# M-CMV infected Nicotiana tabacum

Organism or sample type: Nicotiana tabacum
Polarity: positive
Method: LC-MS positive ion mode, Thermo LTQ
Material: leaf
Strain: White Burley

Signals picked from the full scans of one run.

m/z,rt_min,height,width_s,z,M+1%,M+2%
214.2,1.35,1.8e4,2,-,-,-
249.1,1.35,1.7e4,3,-,-,-
295.1,1.35,1.5e4,2,-,-,-
175.1,1.35,2.8e4,2,-,-,-
441.0,1.35,2.6e4,2,-,-,-
194.2,1.35,2.5e4,7,-,-,-
295.7,1.35,2.1e4,6,-,-,-
131.1,1.35,2.0e4,12,-,-,-
208.2,1.36,3.8e4,2,-,-,-
470.2,1.36,2.0e4,2,-,-,-
312.2,1.36,1.4e4,3,-,-,-
393.0,1.37,1.7e4,1,-,-,-
347.9,1.37,1.7e4,2,-,-,-
317.1,1.37,1.3e4,3,-,-,-
322.9,1.37,6.4e4,2,-,-,-
270.1,1.37,5.5e4,2,1,21,-
416.0,1.37,4.1e4,2,1,26,-
375.3,1.37,3.8e4,4,1,31,26
275.0,1.37,1.7e4,2,-,-,-
318.3,1.37,1.3e4,3,-,-,-
610.2,1.37,1.3e4,4,-,-,-
464.1,1.37,1.3e4,2,-,-,-
431.0,1.38,5.5e4,2,1,12,8
261.9,1.38,5.1e4,2,-,-,-
190.1,1.38,4.1e4,3,-,-,-
375.0,1.38,2.9e4,3,1,39,-
366.3,1.38,1.7e4,2,-,-,-
617.6,1.38,1.6e4,2,-,-,-
424.4,1.38,1.2e4,2,-,-,-
488.2,1.38,5.0e4,3,-,-,-
425.4,1.38,3.1e4,3,-,-,-
267.2,1.38,3.0e4,2,-,-,-
209.2,1.38,2.6e4,6,-,-,-
357.3,1.38,2.3e4,2,-,-,-
672.3,1.38,1.8e4,2,-,-,-
510.8,1.38,1.7e4,2,-,-,-
263.0,1.38,1.6e4,2,-,-,-
177.1,1.39,4.2e4,2,-,-,-
300.2,1.39,3.1e4,2,-,-,-
142.2,1.39,2.0e4,2,-,-,-
306.3,1.39,1.8e4,3,-,-,-
314.2,1.39,1.3e4,2,-,-,-
248.1,1.40,2.8e4,2,-,-,-
174.1,1.40,2.7e4,4,-,-,-
330.1,1.41,3.3e4,2,-,-,-
156.2,1.41,2.9e4,2,-,-,-
192.2,1.41,2.7e4,4,-,-,-
441.0,1.41,5.7e4,2,1,31,5
261.2,1.41,4.8e4,2,-,-,-
247.1,1.41,2.2e4,3,-,-,-
361.1,1.41,1.5e4,4,-,-,-
237.1,1.41,1.4e4,8,-,-,-
141.1,1.42,1.7e4,3,-,-,-
281.3,1.42,1.6e4,3,-,-,-
119.0,1.43,2.8e4,5,-,-,-
325.1,1.43,2.6e4,4,-,-,-
116.0,1.44,3.0e4,9,-,-,-
303.5,1.44,2.0e4,3,-,-,-
173.1,1.44,1.6e4,20,-,-,-
300.1,1.44,3.8e4,2,-,-,-
226.1,1.44,3.6e4,3,-,-,-
497.4,1.44,3.1e4,1,1,34,-
305.2,1.44,2.7e4,7,-,-,-
479.0,1.44,1.5e4,2,1,35,-
242.2,1.44,1.5e4,4,-,-,-
684.2,1.44,1.4e4,3,1,26,-
232.1,1.44,1.4e4,8,-,-,-
301.2,1.44,1.4e4,5,-,-,-
440.3,1.44,1.3e4,8,-,-,-
291.3,1.44,1.2e4,3,-,-,-
297.1,1.44,1.2e4,3,-,-,-
188.1,1.45,6.5e4,2,-,-,-
286.2,1.45,4.2e4,2,-,-,-
291.2,1.45,3.9e4,3,1,22,-
296.1,1.45,2.8e4,2,-,-,-
391.2,1.45,2.6e4,12,-,-,-
392.1,1.45,1.8e4,2,-,-,-
236.0,1.47,4.6e4,8,-,-,-
298.0,1.47,3.4e4,2,1,26,-
233.3,1.47,1.6e4,9,-,-,-
229.2,1.47,1.6e4,14,-,-,-
338.1,1.47,1.4e4,2,-,-,-
569.6,1.47,1.4e4,2,1,36,-
351.1,1.47,1.3e4,2,-,-,-
350.1,1.47,1.3e4,2,-,-,-
280.1,1.48,6.2e4,9,-,-,-
307.1,1.48,5.6e4,2,1,19,-
171.1,1.48,3.9e4,4,-,-,-
260.3,1.48,2.4e4,3,-,-,-
254.2,1.48,2.0e4,2,-,-,-
294.0,1.48,1.5e4,4,-,-,-
149.0,1.48,5.2e4,3,-,-,-
263.1,1.48,3.8e4,2,1,20,-
410.0,1.48,2.5e4,2,1,33,-
216.2,1.48,2.3e4,7,-,-,-
268.1,1.49,6.9e4,2,-,-,-
259.2,1.49,2.3e4,2,-,-,-
382.2,1.49,1.7e4,2,1,27,-
273.2,1.49,1.4e4,2,-,-,-
212.2,1.50,2.0e4,3,-,-,-
284.2,1.50,1.8e4,2,-,-,-
105.2,1.51,2.3e4,6,-,-,-
328.2,1.51,2.0e4,2,-,-,-
314.1,1.51,1.6e4,3,-,-,-
224.1,1.51,2.1e4,8,-,-,-
252.1,1.51,1.4e4,2,-,-,-
267.2,1.52,5.1e4,3,-,-,-
346.1,1.52,2.0e4,2,-,-,-
86.0,1.52,1.4e4,3,-,-,-
479.1,1.53,2.3e4,2,-,-,-
367.2,1.53,2.0e4,2,-,-,-
219.1,1.53,1.9e4,6,-,-,-
337.3,1.53,1.6e4,2,-,-,-
368.3,1.53,1.4e4,3,-,-,-
356.4,1.53,1.4e4,3,-,-,-
387.3,1.53,2.5e4,2,-,-,-
89.1,1.53,2.3e4,3,-,-,-
366.3,1.53,1.6e4,2,-,-,-
322.3,1.53,1.5e4,2,-,-,-
371.1,1.53,1.4e4,2,-,-,-
369.1,1.53,1.4e4,2,-,-,-
291.0,1.53,1.4e4,2,-,-,-
487.8,1.53,1.2e4,4,-,-,-
82.8,1.54,5.8e4,2,-,-,-
265.3,1.54,4.7e4,3,-,-,-
536.1,1.54,1.6e4,2,-,-,-
315.1,1.54,1.4e4,3,-,-,-
591.3,1.54,1.4e4,3,-,-,-
347.4,1.54,1.3e4,2,-,-,-
459.3,1.54,1.2e4,2,-,-,-
297.0,1.55,2.3e4,5,-,-,-
525.1,1.55,1.8e4,2,1,39,25
263.1,1.55,2.6e4,2,-,-,-
417.4,1.55,1.8e4,2,-,-,-
295.1,1.55,1.5e4,8,-,-,-
680.2,1.56,3.1e4,1,-,-,-
229.2,1.56,2.2e4,2,-,-,-
314.1,1.56,1.9e4,2,-,-,-
306.1,1.56,1.3e4,2,-,-,-
302.1,1.57,2.0e4,2,-,-,-
296.0,1.58,2.8e4,10,-,-,-
228.1,1.58,1.4e4,3,-,-,-
375.3,1.58,4.5e4,2,1,16,7
252.0,1.58,2.2e4,2,-,-,-
445.9,1.58,1.7e4,3,-,-,-
294.2,1.59,2.6e4,2,-,-,-
259.1,1.59,1.8e4,2,-,-,-
232.1,1.59,1.3e4,16,-,-,-
152.1,1.60,6.0e4,3,-,-,-
127.1,1.60,2.7e4,8,-,-,-
319.2,1.60,2.1e4,2,1,28,-
317.3,1.60,2.1e4,2,-,-,-
210.0,1.60,5.2e4,8,-,-,-
146.1,1.60,2.6e4,9,-,-,-
257.2,1.60,1.3e4,3,-,-,-
315.3,1.60,1.3e4,2,-,-,-
122.1,1.62,2.5e4,2,-,-,-
162.1,1.62,2.3e4,14,-,-,-
189.1,1.62,2.2e4,7,-,-,-
242.1,1.62,1.3e4,6,-,-,-
303.4,1.63,1.9e4,6,-,-,-
298.1,1.63,1.5e4,2,-,-,-
244.1,1.63,1.2e4,8,-,-,-
240.2,1.64,3.1e4,2,-,-,-
230.2,1.65,3.9e4,2,-,-,-
226.2,1.65,2.1e4,3,-,-,-
268.1,1.65,1.5e4,2,-,-,-
252.2,1.65,1.5e4,2,-,-,-
191.0,1.66,3.4e4,2,-,-,-
324.2,1.66,1.4e4,9,-,-,-
496.5,1.66,1.2e4,3,1,35,-
88.1,1.67,6.7e4,2,-,-,-
221.1,1.67,1.9e4,3,-,-,-
322.3,1.67,1.8e4,2,1,34,-
371.1,1.68,1.7e4,2,-,-,-
320.0,1.68,5.4e4,2,1,20,-
275.2,1.68,5.1e4,2,-,-,-
378.0,1.69,3.8e4,2,1,23,-
328.2,1.69,2.5e4,2,1,29,-
156.1,1.69,2.2e4,2,-,-,-
295.6,1.70,2.9e4,5,-,-,-
284.1,1.70,2.8e4,2,-,-,-
234.1,1.70,2.7e4,9,-,-,-
254.1,1.70,2.2e4,3,-,-,-
326.2,1.72,1.5e4,3,-,-,-
238.0,1.73,2.4e4,3,-,-,-
261.1,1.73,1.4e4,2,-,-,-
372.2,1.73,1.3e4,2,-,-,-
211.0,1.73,6.5e4,2,-,-,-
366.1,1.73,4.8e4,3,1,36,-
119.9,1.73,2.3e4,2,-,-,-
213.0,1.73,2.3e4,6,-,-,-
374.1,1.73,1.7e4,3,-,-,-
428.3,1.73,1.7e4,2,1,18,-
828.1,1.73,1.2e4,2,-,-,-
352.2,1.74,3.6e4,3,-,-,-
400.4,1.74,2.5e4,2,-,-,-
373.2,1.74,1.8e4,4,-,-,-
147.1,1.75,2.5e4,21,-,-,-
312.0,1.75,1.7e4,2,-,-,-
807.6,1.75,1.6e4,4,1,49,-
322.3,1.75,1.5e4,3,-,-,-
287.2,1.75,4.5e4,3,-,-,-
383.3,1.75,3.2e4,2,1,23,-
392.1,1.75,2.3e4,2,-,-,-
403.5,1.76,5.9e4,5,-,-,-
443.3,1.76,5.7e4,2,1,25,20
262.1,1.76,3.1e4,2,-,-,-
404.3,1.76,3.1e4,6,-,-,-
281.3,1.76,3.0e4,4,-,-,-
406.6,1.76,2.1e4,2,1,39,-
275.3,1.77,4.5e4,2,1,30,-
200.1,1.77,3.7e4,6,-,-,-
395.2,1.77,2.5e4,2,-,-,-
286.3,1.77,2.5e4,4,-,-,-
296.0,1.77,2.5e4,7,-,-,-
526.8,1.77,2.3e4,2,-,-,-
209.3,1.77,2.3e4,12,-,-,-
340.2,1.77,1.5e4,2,-,-,-
182.2,1.78,6.5e4,3,-,-,-
243.3,1.78,4.1e4,2,-,-,-
298.2,1.78,2.2e4,2,-,-,-
485.6,1.78,1.2e4,2,-,-,-
321.2,1.78,1.7e4,2,-,-,-
308.2,1.78,1.4e4,3,-,-,-
318.1,1.79,3.4e4,2,-,-,-
236.1,1.80,3.5e4,6,-,-,-
460.8,1.80,1.4e4,2,-,-,-
406.2,1.80,1.5e4,3,-,-,-
407.1,1.80,1.2e4,3,-,-,-
319.0,1.81,2.7e4,2,-,-,-
462.0,1.81,1.8e4,2,-,-,-
492.1,1.81,1.7e4,2,1,38,28
463.1,1.81,1.6e4,2,-,-,-
465.4,1.81,1.5e4,3,-,-,-
128.1,1.81,1.4e4,4,-,-,-
251.2,1.81,1.2e4,2,-,-,-
184.2,1.82,4.4e4,3,-,-,-
190.1,1.82,3.2e4,3,-,-,-
307.2,1.82,1.8e4,3,-,-,-
328.2,1.82,1.7e4,2,-,-,-
282.1,1.83,2.5e4,2,-,-,-
224.1,1.83,1.7e4,10,-,-,-
374.2,1.84,5.0e4,2,1,21,-
200.9,1.84,4.1e4,2,-,-,-
295.6,1.84,3.9e4,9,-,-,-
196.9,1.84,2.7e4,21,-,-,-
335.2,1.84,1.6e4,2,-,-,-
131.0,1.84,1.5e4,20,-,-,-
301.3,1.84,1.4e4,9,-,-,-
232.0,1.85,1.9e4,5,-,-,-
235.1,1.85,1.9e4,6,-,-,-
386.2,1.85,1.6e4,2,-,-,-
411.0,1.85,1.4e4,3,-,-,-
80.2,1.85,1.3e4,8,-,-,-
419.5,1.85,1.2e4,3,-,-,-
452.1,1.85,2.5e4,2,-,-,-
645.6,1.85,2.1e4,3,1,36,-
759.7,1.85,2.1e4,2,1,39,-
464.3,1.85,1.8e4,2,-,-,-
215.2,1.85,1.3e4,10,-,-,-
821.7,1.86,1.5e4,3,1,27,-
364.1,1.87,6.5e4,2,1,33,-
369.2,1.87,1.5e4,4,-,-,-
298.2,1.88,6.5e4,2,1,17,-
303.4,1.88,3.6e4,3,-,-,-
219.2,1.88,2.0e4,3,-,-,-
382.3,1.88,1.9e4,3,1,28,-
308.2,1.88,1.7e4,2,-,-,-
481.3,1.89,2.7e4,2,1,40,-
400.3,1.89,2.3e4,2,1,31,-
284.2,1.89,1.3e4,3,-,-,-
302.4,1.90,6.8e4,2,-,-,-
178.1,1.90,3.0e4,2,-,-,-
305.1,1.90,2.6e4,11,-,-,-
744.3,1.90,2.5e4,1,-,-,-
435.2,1.90,1.7e4,3,-,-,-
446.3,1.90,1.4e4,2,-,-,-
262.2,1.90,1.2e4,2,-,-,-
746.4,1.90,1.2e4,3,-,-,-
434.3,1.90,1.2e4,2,-,-,-
343.1,1.90,6.8e4,1,-,-,-
452.1,1.90,4.8e4,2,1,31,-
246.2,1.90,3.0e4,2,-,-,-
743.4,1.90,2.2e4,1,-,-,-
342.1,1.90,2.1e4,3,-,-,-
258.1,1.90,1.8e4,2,-,-,-
257.2,1.90,1.8e4,2,-,-,-
538.5,1.90,1.4e4,3,-,-,-
335.0,1.90,1.3e4,2,-,-,-
170.2,1.91,4.4e4,3,-,-,-
342.3,1.91,4.0e4,3,-,-,-
247.1,1.91,3.5e4,3,-,-,-
451.0,1.91,2.1e4,2,-,-,-
449.9,1.91,1.9e4,1,-,-,-
193.2,1.91,1.5e4,4,-,-,-
445.3,1.91,1.4e4,4,-,-,-
339.0,1.92,3.7e4,2,1,25,-
485.6,1.92,3.1e4,2,-,-,-
341.3,1.92,1.8e4,2,-,-,-
337.0,1.92,3.4e4,2,-,-,-
338.1,1.92,2.8e4,2,-,-,-
336.0,1.92,2.0e4,2,-,-,-
392.2,1.92,1.8e4,3,-,-,-
239.1,1.92,1.4e4,3,-,-,-
300.1,1.92,1.2e4,2,-,-,-
330.3,1.93,5.5e4,2,-,-,-
444.0,1.93,3.6e4,2,-,-,-
353.0,1.93,1.9e4,2,-,-,-
430.1,1.93,1.6e4,2,1,46,-
629.6,1.93,1.3e4,3,-,-,-
432.0,1.94,3.2e4,2,1,39,13
297.0,1.94,2.3e4,3,-,-,-
289.2,1.94,2.2e4,3,-,-,-
419.2,1.94,1.9e4,3,-,-,-
250.1,1.94,1.6e4,5,-,-,-
298.2,1.94,1.6e4,3,-,-,-
100.0,1.94,5.2e4,2,-,-,-
284.2,1.94,3.1e4,4,-,-,-
303.5,1.96,2.3e4,7,-,-,-
269.3,1.96,1.5e4,4,-,-,-
282.2,1.96,1.3e4,2,-,-,-
275.2,1.97,3.1e4,2,1,27,-
659.6,1.98,2.5e4,3,1,36,12
597.6,1.98,1.9e4,2,1,33,-
233.1,1.98,1.6e4,3,-,-,-
324.1,1.98,1.4e4,7,-,-,-
155.1,1.98,1.3e4,19,-,-,-
386.1,1.98,1.2e4,4,-,-,-
361.2,1.98,4.7e4,2,1,24,9
138.1,1.98,2.2e4,3,-,-,-
237.1,1.98,2.1e4,3,-,-,-
483.3,1.98,1.3e4,2,1,22,-
242.2,1.99,3.6e4,3,-,-,-
219.2,1.99,2.8e4,4,-,-,-
246.2,1.99,2.3e4,2,-,-,-
848.6,1.99,1.3e4,2,1,47,-
206.1,2.00,4.1e4,7,-,-,-
399.5,2.00,2.4e4,3,-,-,-
223.1,2.00,1.9e4,12,-,-,-
255.7,2.00,1.5e4,2,-,-,-
334.2,2.00,1.5e4,3,-,-,-
194.2,2.00,4.2e4,3,-,-,-
260.2,2.00,2.4e4,2,-,-,-
105.2,2.01,3.3e4,4,-,-,-
408.1,2.01,2.3e4,4,-,-,-
257.2,2.01,2.2e4,4,-,-,-
286.5,2.02,1.8e4,4,-,-,-
627.5,2.03,3.1e4,3,1,30,-
353.2,2.03,2.4e4,2,1,31,-
347.4,2.03,2.1e4,3,-,-,-
385.1,2.03,1.9e4,2,-,-,-
473.1,2.03,1.8e4,2,1,30,-
309.2,2.03,1.6e4,6,-,-,-
296.6,2.03,1.3e4,3,-,-,-
282.2,2.03,1.3e4,3,-,-,-
212.1,2.04,6.2e4,2,-,-,-
256.2,2.04,1.3e4,9,-,-,-
203.1,2.05,4.7e4,4,-,-,-
252.1,2.05,1.2e4,3,-,-,-
178.1,2.06,6.3e4,6,-,-,-
449.3,2.06,2.2e4,2,1,31,-
121.1,2.06,2.0e4,5,-,-,-
268.1,2.06,1.7e4,2,-,-,-
189.1,2.08,2.4e4,3,-,-,-
306.2,2.08,2.4e4,2,-,-,-
158.1,2.08,2.2e4,5,-,-,-
175.1,2.08,5.0e4,2,-,-,-
218.1,2.08,4.7e4,2,-,-,-
233.3,2.08,1.9e4,9,-,-,-
346.2,2.09,5.1e4,2,-,-,-
341.1,2.09,3.2e4,2,-,-,-
238.1,2.10,2.4e4,2,-,-,-
319.1,2.10,1.9e4,3,-,-,-
310.2,2.10,1.9e4,3,-,-,-
342.1,2.10,1.2e4,2,-,-,-
160.1,2.12,3.0e4,10,-,-,-
293.2,2.12,2.5e4,2,-,-,-
282.1,2.12,1.3e4,3,-,-,-
384.3,2.12,1.3e4,4,-,-,-
295.9,2.13,6.1e4,3,-,-,-
385.1,2.13,5.0e4,3,-,-,-
332.3,2.14,4.5e4,2,1,29,-
384.7,2.14,3.3e4,3,-,-,-
257.1,2.14,3.2e4,3,-,-,-
227.1,2.14,2.1e4,4,-,-,-
157.1,2.14,1.9e4,15,-,-,-
298.1,2.14,1.8e4,2,-,-,-
364.3,2.14,1.7e4,2,-,-,-
358.6,2.14,1.3e4,3,-,-,-
234.1,2.15,3.6e4,7,-,-,-
359.2,2.15,2.3e4,2,1,35,23
212.1,2.15,3.9e4,3,-,-,-
230.1,2.15,3.0e4,2,-,-,-
228.3,2.15,2.5e4,2,-,-,-
370.1,2.15,2.0e4,2,-,-,-
355.0,2.15,1.9e4,2,1,39,-
284.2,2.15,1.6e4,3,-,-,-
371.3,2.15,1.4e4,3,-,-,-
166.1,2.16,4.8e4,3,-,-,-
